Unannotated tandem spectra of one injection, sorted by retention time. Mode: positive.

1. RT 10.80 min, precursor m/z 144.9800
masses = [62.929,103.955,121.966,144.982]
heights = [18,13,100,5]

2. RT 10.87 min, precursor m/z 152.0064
masses = [88.004,97.009,111.020]
heights = [100,27,20]

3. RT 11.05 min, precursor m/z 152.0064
masses = [88.004,97.009,135.055,137.060]
heights = [100,38,20,18]

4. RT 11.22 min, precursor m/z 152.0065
masses = [76.023,88.004,89.002,97.009,97.114,98.007]
heights = [16,100,18,22,17,18]

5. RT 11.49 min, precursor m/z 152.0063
masses = [88.004,89.002,97.010,98.007,115.964,117.959,133.975,146.184]
heights = [100,16,53,16,18,12,17,12]

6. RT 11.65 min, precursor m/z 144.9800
masses = [62.929,103.955,121.966]
heights = [19,13,100]

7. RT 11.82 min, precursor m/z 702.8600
masses = [77.057,90.976,158.964,182.161,226.952,362.926,459.540,528.193,682.673]
heights = [4,55,52,5,100,11,6,6,5]

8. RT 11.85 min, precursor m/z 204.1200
masses = [72.937,112.966,113.963,122.071,131.974,154.990]
heights = [8,12,100,4,34,7]

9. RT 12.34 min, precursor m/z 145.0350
masses = [84.960,97.008,121.966,122.019]
heights = [11,7,20,100]

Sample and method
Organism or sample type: Rattus
Acquired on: Q Exactive
Preparation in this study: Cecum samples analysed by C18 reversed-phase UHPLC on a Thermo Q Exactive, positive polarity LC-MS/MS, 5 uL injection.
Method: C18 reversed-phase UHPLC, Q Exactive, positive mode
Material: cecum
Project: SEED - Rat Cecum
